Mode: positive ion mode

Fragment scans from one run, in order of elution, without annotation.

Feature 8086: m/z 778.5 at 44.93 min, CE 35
pk 500.3 100
pk 501.1 4
pk 518.4 61
pk 595.3 16

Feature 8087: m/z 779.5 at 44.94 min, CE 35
pk 303.3 4
pk 500.4 100
pk 501.4 12
pk 518.4 46
pk 519.1 11
pk 595.1 12
pk 701.5 9
pk 703.2 3
pk 735.3 5

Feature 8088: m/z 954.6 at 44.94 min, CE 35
pk 312.5 87
pk 475.4 69
pk 675.6 37
pk 908.4 71
pk 936.6 100

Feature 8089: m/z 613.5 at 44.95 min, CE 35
pk 199.3 4
pk 261.3 4
pk 313.4 4
pk 317.2 5
pk 333.3 7
pk 335.3 9
pk 337.3 10
pk 355.3 5
pk 369.3 6
pk 411.3 5
pk 448.2 14
pk 475.4 6
pk 489.4 11
pk 491.4 5
pk 503.5 25
pk 515.3 5
pk 517.4 5
pk 521.4 49
pk 525.4 4
pk 529.4 7
pk 531.4 6
pk 539.5 27
pk 543.3 7
pk 557.4 13
pk 559.5 4
pk 577.4 7
pk 585.4 4
pk 595.4 100

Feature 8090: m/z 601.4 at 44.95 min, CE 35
pk 181.2 4
pk 183.2 4
pk 197.3 4
pk 203.3 5
pk 207.4 5
pk 209.3 6
pk 213.2 4
pk 221.3 31
pk 237.4 4
pk 285.2 5
pk 286.3 4
pk 291.0 4
pk 301.3 6
pk 325.3 4
pk 343.4 4
pk 367.3 5
pk 375.4 9
pk 377.2 6
pk 387.4 4
pk 393.2 18
pk 421.5 7
pk 445.2 4
pk 491.3 19
pk 509.4 47
pk 545.3 4
pk 547.4 4
pk 565.4 15
pk 583.3 100

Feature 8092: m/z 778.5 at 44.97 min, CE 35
pk 268.1 10
pk 318.1 4
pk 441.2 6
pk 466.8 11
pk 500.3 55
pk 503.4 8
pk 518.2 100
pk 552.6 9
pk 595.5 19
pk 615.1 4
pk 618.5 23
pk 717.4 5

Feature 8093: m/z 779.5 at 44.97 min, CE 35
pk 219.3 4
pk 500.3 100
pk 501.3 21
pk 518.3 53
pk 519.3 7
pk 657.5 4

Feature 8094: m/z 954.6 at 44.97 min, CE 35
pk 325.0 29
pk 575.5 57
pk 578.0 36
pk 660.3 44
pk 675.2 100
pk 694.6 35
pk 910.1 30

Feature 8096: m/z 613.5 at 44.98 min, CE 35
pk 187.3 5
pk 199.2 4
pk 241.3 4
pk 243.2 4
pk 259.4 4
pk 315.2 6
pk 333.3 5
pk 335.2 11
pk 337.3 5
pk 355.3 7
pk 369.5 6
pk 393.5 4
pk 448.0 15
pk 449.3 5
pk 475.3 7
pk 487.2 4
pk 489.4 10
pk 491.4 5
pk 503.4 24
pk 515.3 6
pk 521.4 46
pk 529.4 7
pk 539.4 27
pk 543.5 9
pk 557.4 9
pk 571.5 4
pk 577.4 7
pk 595.4 100

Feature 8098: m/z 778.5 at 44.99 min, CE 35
pk 500.4 100
pk 518.4 23
pk 533.6 5
pk 595.9 6
pk 619.4 4
pk 763.0 14

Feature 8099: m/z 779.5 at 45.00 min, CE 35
pk 397.3 10
pk 500.4 100
pk 501.5 16
pk 518.2 60
pk 519.3 14
pk 552.7 7
pk 595.6 11
pk 659.0 12
pk 692.6 13
pk 729.5 5
pk 760.9 5

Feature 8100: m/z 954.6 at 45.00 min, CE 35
pk 575.2 30
pk 613.5 19
pk 624.8 50
pk 676.2 25
pk 722.4 45
pk 839.3 26
pk 840.8 14
pk 846.3 100
pk 856.5 13
pk 919.7 10

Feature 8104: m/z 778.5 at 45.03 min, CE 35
pk 441.4 6
pk 500.4 100
pk 517.7 26
pk 518.4 18
pk 522.4 4
pk 577.2 3
pk 609.5 6
pk 615.6 24
pk 637.6 3
pk 760.7 12

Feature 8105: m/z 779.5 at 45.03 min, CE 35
pk 481.1 6
pk 500.4 100
pk 501.4 23
pk 518.4 73
pk 519.3 10
pk 595.3 4
pk 596.5 7
pk 598.9 17
pk 733.0 5

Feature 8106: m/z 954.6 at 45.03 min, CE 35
pk 329.8 19
pk 510.5 17
pk 710.4 29
pk 733.2 100

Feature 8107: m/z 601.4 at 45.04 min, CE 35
pk 181.3 5
pk 199.1 4
pk 207.2 5
pk 209.2 6
pk 213.3 4
pk 221.3 25
pk 285.2 4
pk 287.3 6
pk 300.2 4
pk 301.2 12
pk 341.2 5
pk 349.3 4
pk 367.2 8
pk 373.3 5
pk 375.3 6
pk 385.3 6
pk 392.7 6
pk 393.4 17
pk 403.5 5
pk 417.2 5
pk 421.1 5
pk 435.5 5
pk 491.3 15
pk 509.2 41
pk 527.2 4
pk 565.5 14
pk 582.9 8
pk 583.5 100

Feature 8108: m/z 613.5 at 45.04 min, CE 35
pk 313.3 6
pk 327.3 6
pk 333.4 7
pk 335.2 11
pk 337.4 11
pk 341.3 6
pk 365.4 7
pk 367.3 6
pk 447.4 8
pk 448.3 13
pk 451.3 6
pk 461.5 5
pk 475.4 6
pk 489.3 10
pk 501.6 5
pk 503.4 29
pk 515.5 5
pk 517.3 6
pk 521.5 53
pk 529.4 5
pk 539.5 29
pk 543.3 9
pk 555.4 6
pk 557.3 12
pk 559.5 5
pk 571.3 5
pk 577.5 8
pk 595.4 100

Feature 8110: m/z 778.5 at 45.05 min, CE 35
pk 317.2 16
pk 401.1 7
pk 500.3 92
pk 518.3 100
pk 595.5 23

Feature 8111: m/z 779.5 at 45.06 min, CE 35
pk 307.0 7
pk 445.5 7
pk 500.5 85
pk 501.7 12
pk 518.3 100
pk 519.3 14
pk 572.7 5
pk 595.4 6
pk 596.5 5
pk 599.5 8
pk 681.8 15
pk 701.7 4

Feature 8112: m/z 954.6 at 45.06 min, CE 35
pk 309.1 36
pk 500.5 100
pk 556.7 53
pk 613.9 41
pk 628.4 55
pk 629.6 35
pk 918.4 49

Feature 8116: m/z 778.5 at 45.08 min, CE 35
pk 258.0 4
pk 500.5 100
pk 504.3 12
pk 518.3 81
pk 577.1 4
pk 595.2 29
pk 656.7 12
pk 692.3 13
pk 760.3 12

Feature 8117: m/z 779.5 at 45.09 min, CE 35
pk 375.3 14
pk 494.7 5
pk 500.4 95
pk 501.3 30
pk 518.4 100
pk 547.3 6
pk 567.1 6
pk 572.3 10
pk 595.4 14
pk 596.4 14
pk 630.3 18
pk 706.3 13
pk 735.5 4
pk 751.1 4
pk 760.4 6

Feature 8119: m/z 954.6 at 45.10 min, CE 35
pk 575.4 73
pk 613.7 95
pk 629.1 70
pk 630.4 72
pk 655.5 100
pk 865.2 37
pk 936.9 29

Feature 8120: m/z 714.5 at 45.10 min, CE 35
pk 573.4 100

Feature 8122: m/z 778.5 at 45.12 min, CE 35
pk 314.4 9
pk 481.5 6
pk 500.4 100
pk 518.4 45
pk 595.4 21
pk 638.8 15
pk 727.0 6

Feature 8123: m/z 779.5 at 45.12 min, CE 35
pk 337.5 3
pk 500.3 100
pk 501.3 34
pk 518.3 76
pk 519.3 12
pk 596.5 11
pk 673.2 6
pk 703.5 3
pk 722.4 4
pk 761.7 8

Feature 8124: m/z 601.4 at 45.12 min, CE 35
pk 203.2 5
pk 207.3 5
pk 209.2 6
pk 221.2 29
pk 237.4 3
pk 247.3 3
pk 271.3 3
pk 283.2 4
pk 285.3 4
pk 287.3 5
pk 299.2 5
pk 300.3 5
pk 301.3 7
pk 375.3 5
pk 377.0 4
pk 385.3 4
pk 391.2 3
pk 392.5 3
pk 393.3 15
pk 403.3 4
pk 421.3 5
pk 425.3 5
pk 435.3 5
pk 491.3 26
pk 509.4 43
pk 527.3 5
pk 565.3 15
pk 583.4 100

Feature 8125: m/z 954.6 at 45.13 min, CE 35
pk 613.5 100
pk 764.5 40
pk 862.5 92
pk 898.3 77

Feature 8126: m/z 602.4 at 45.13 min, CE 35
pk 181.2 6
pk 191.1 4
pk 207.2 5
pk 208.4 4
pk 209.3 5
pk 221.2 21
pk 222.2 13
pk 294.1 4
pk 300.3 3
pk 301.3 6
pk 302.4 5
pk 313.3 5
pk 326.1 3
pk 364.2 3
pk 366.4 3
pk 376.4 4
pk 386.3 4
pk 393.4 5
pk 394.3 6
pk 422.1 5
pk 491.4 3
pk 492.4 30
pk 509.4 6
pk 510.4 34
pk 528.5 4
pk 566.4 10
pk 584.3 100

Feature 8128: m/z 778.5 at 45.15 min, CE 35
pk 388.7 7
pk 500.5 100
pk 518.3 31
pk 518.9 3
pk 579.4 7
pk 595.8 9
pk 606.5 14
pk 618.2 6
pk 706.2 5
pk 760.1 9

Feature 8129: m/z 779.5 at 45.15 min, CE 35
pk 369.3 16
pk 441.4 12
pk 490.3 11
pk 500.4 87
pk 501.3 20
pk 518.3 100
pk 519.1 21
pk 519.8 12
pk 543.4 4
pk 583.4 8
pk 595.3 10
pk 596.5 5
pk 623.7 5
pk 652.1 13
pk 681.5 4
pk 742.7 4

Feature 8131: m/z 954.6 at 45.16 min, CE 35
pk 426.0 65
pk 642.2 49
pk 660.4 100
pk 661.2 59
pk 674.8 49
pk 698.4 47
pk 824.0 70

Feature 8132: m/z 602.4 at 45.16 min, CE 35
pk 195.4 3
pk 203.3 4
pk 209.3 4
pk 221.1 15
pk 222.3 12
pk 286.3 4
pk 287.2 4
pk 301.3 7
pk 302.2 3
pk 313.3 4
pk 376.4 4
pk 377.2 4
pk 392.3 3
pk 393.3 10
pk 394.4 10
pk 422.3 3
pk 491.4 8
pk 492.4 26
pk 509.3 10
pk 510.3 29
pk 565.8 4
pk 566.5 10
pk 583.7 17
pk 584.4 100

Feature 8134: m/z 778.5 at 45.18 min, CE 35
pk 285.2 4
pk 335.5 4
pk 488.1 6
pk 495.1 4
pk 499.7 14
pk 500.4 100
pk 518.4 38
pk 544.4 8
pk 601.4 4
pk 630.3 8
pk 637.3 5

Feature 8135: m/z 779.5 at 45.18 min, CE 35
pk 409.3 28
pk 500.4 100
pk 501.2 24
pk 501.8 8
pk 507.4 6
pk 518.4 33
pk 519.3 16
pk 596.6 10
pk 705.8 15
pk 760.8 7

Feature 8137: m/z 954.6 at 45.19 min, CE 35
pk 357.5 26
pk 677.9 100
pk 695.3 40
pk 789.4 37
pk 801.9 62

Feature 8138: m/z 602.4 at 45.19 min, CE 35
pk 209.3 4
pk 210.3 3
pk 221.2 14
pk 222.3 7
pk 285.2 3
pk 286.2 4
pk 287.1 4
pk 301.4 4
pk 393.2 5
pk 394.3 9
pk 421.5 3
pk 492.3 13
pk 509.3 6
pk 510.3 25
pk 528.3 4
pk 548.3 4
pk 566.3 10
pk 584.3 100

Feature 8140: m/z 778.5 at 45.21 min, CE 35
pk 235.2 13
pk 341.2 7
pk 489.4 13
pk 500.3 100
pk 518.1 47
pk 518.7 12
pk 595.3 24
pk 638.8 7
pk 649.4 13
pk 705.6 10
pk 719.8 12
pk 760.8 7

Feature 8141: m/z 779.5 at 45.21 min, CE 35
pk 379.3 6
pk 490.7 22
pk 500.3 100
pk 501.3 22
pk 518.2 31
pk 519.2 34
pk 619.3 15
pk 638.1 43
pk 701.2 4

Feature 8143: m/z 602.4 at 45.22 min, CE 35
pk 207.3 3
pk 221.2 15
pk 222.2 7
pk 287.3 6
pk 301.3 8
pk 376.4 5
pk 393.5 5
pk 394.3 11
pk 491.6 7
pk 492.4 15
pk 509.4 8
pk 510.3 32
pk 566.4 9
pk 584.3 100

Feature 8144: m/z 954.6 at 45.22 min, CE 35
pk 611.4 100
pk 628.7 57
pk 757.1 51
pk 782.1 38
pk 788.6 79
pk 839.2 35
pk 856.5 19
pk 862.8 93
pk 864.6 16
pk 896.3 28
pk 936.6 29
pk 954.5 50

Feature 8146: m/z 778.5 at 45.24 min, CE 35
pk 500.3 100
pk 518.5 34
pk 595.5 9
pk 615.4 6
pk 736.8 22

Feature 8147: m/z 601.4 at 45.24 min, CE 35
pk 189.2 3
pk 197.2 3
pk 203.2 4
pk 207.2 6
pk 209.2 8
pk 221.2 31
pk 237.2 3
pk 286.3 4
pk 287.4 3
pk 301.3 7
pk 343.3 3
pk 359.2 4
pk 367.2 5
pk 371.4 3
pk 375.4 7
pk 392.8 4
pk 393.4 12
pk 403.3 4
pk 421.2 4
pk 491.3 19
pk 509.3 32
pk 527.2 4
pk 565.3 8
pk 583.3 100

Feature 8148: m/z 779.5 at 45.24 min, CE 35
pk 292.4 4
pk 336.5 6
pk 440.8 10
pk 500.2 100
pk 501.0 55
pk 501.6 11
pk 518.3 98
pk 519.3 36
pk 595.4 11
pk 596.5 13
pk 640.1 11
pk 649.4 3
pk 701.2 7
pk 761.9 4

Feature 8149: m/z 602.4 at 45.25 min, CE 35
pk 203.3 4
pk 207.3 5
pk 209.2 4
pk 221.1 17
pk 222.2 8
pk 285.5 3
pk 286.4 4
pk 287.4 4
pk 300.3 4
pk 301.3 6
pk 302.2 5
pk 375.3 4
pk 393.3 5
pk 394.2 10
pk 422.3 5
pk 436.4 3
pk 491.4 7
pk 492.4 21
pk 509.3 12
pk 510.4 29
pk 566.4 11
pk 583.4 18
pk 584.4 100

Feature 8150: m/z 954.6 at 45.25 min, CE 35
pk 629.4 39
pk 633.3 28
pk 674.7 27
pk 807.5 100
pk 911.4 35
pk 936.9 32

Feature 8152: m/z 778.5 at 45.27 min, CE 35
pk 367.7 9
pk 428.9 25
pk 500.2 100
pk 501.5 11
pk 518.4 37
pk 636.9 11
pk 704.5 3
pk 742.0 32

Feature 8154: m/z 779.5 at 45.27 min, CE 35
pk 417.0 6
pk 455.3 7
pk 500.3 100
pk 501.3 58
pk 518.5 66
pk 519.4 16
pk 539.0 7
pk 573.8 14
pk 595.4 4
pk 640.4 10
pk 681.7 23
pk 699.1 4
pk 701.7 4
pk 729.1 17
pk 733.4 3
pk 743.4 7
pk 744.0 6
pk 750.8 6

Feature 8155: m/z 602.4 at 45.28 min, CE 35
pk 197.3 3
pk 207.3 4
pk 209.2 3
pk 211.3 4
pk 221.2 18
pk 222.2 12
pk 286.3 4
pk 287.3 7
pk 288.3 4
pk 300.2 5
pk 301.3 6
pk 302.4 8
pk 376.2 5
pk 377.2 4
pk 378.2 4
pk 393.3 8
pk 394.4 10
pk 421.2 4
pk 422.4 4
pk 491.5 5
pk 492.3 20
pk 509.3 7
pk 510.4 37
pk 528.4 3
pk 546.3 4
pk 566.3 15
pk 583.6 29
pk 584.4 100

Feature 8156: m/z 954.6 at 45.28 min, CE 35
pk 573.3 36
pk 657.5 28
pk 670.4 29
pk 676.4 100
pk 698.2 33
pk 771.6 68
pk 910.6 45

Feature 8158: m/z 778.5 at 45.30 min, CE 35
pk 359.3 32
pk 443.6 16
pk 500.4 100
pk 518.1 85
pk 595.4 10
pk 742.3 35
